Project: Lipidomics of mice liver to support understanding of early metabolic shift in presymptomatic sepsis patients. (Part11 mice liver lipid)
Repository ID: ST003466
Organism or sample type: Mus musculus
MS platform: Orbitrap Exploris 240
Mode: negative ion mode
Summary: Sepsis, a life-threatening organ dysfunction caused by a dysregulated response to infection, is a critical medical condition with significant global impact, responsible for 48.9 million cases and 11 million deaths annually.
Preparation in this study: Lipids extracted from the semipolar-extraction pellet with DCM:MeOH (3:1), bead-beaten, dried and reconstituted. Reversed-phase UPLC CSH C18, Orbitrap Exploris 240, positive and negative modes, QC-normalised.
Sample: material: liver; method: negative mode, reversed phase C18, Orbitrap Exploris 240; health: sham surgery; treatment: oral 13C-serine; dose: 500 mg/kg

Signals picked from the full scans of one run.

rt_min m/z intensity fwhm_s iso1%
8.27 814.501 1.2e5 7 58
8.28 636.482 1.1e5 12 -
8.30 568.495 2.4e5 9 36
8.31 585.485 8.0e4 9 45
8.33 558.466 1.2e5 9 37
8.36 200.859 9.2e4 2 -
8.38 887.567 6.4e4 9 -
8.39 844.511 1.4e5 9 -
8.39 494.106 1.3e5 35 -
8.39 836.540 7.6e4 9 50
8.41 812.544 1.3e5 9 65
8.41 417.207 6.2e4 10 -
8.42 944.485 1.3e5 11 -
8.42 908.563 1.0e5 11 52
8.42 940.473 9.8e4 10 -
8.42 906.480 8.7e4 8 60
8.42 855.510 8.1e4 10 51
8.42 749.313 7.9e4 8 -
8.42 760.336 5.7e4 7 -
8.43 798.481 2.4e5 10 41
8.43 749.442 1.8e5 7 47
8.43 874.502 1.1e5 11 -
8.43 1074.443 1.1e5 11 -
8.43 745.468 1.0e5 7 66
8.43 1136.413 9.3e4 11 50
8.43 866.468 8.6e4 11 -
8.43 677.480 8.2e4 7 -
8.43 223.839 7.0e4 57 -
8.43 845.515 6.4e4 9 51
8.44 1006.455 2.3e5 10 53
8.44 902.497 1.6e5 9 58
8.44 1068.426 1.5e5 11 43
8.44 825.496 1.3e5 10 44
8.44 824.484 1.3e5 11 -
8.44 892.471 9.4e4 10 74
8.44 922.493 9.3e4 10 78
8.44 1482.053 9.1e4 9 96
8.44 922.442 6.9e4 8 56
8.44 884.563 6.7e4 11 -
8.44 868.469 5.7e4 10 -
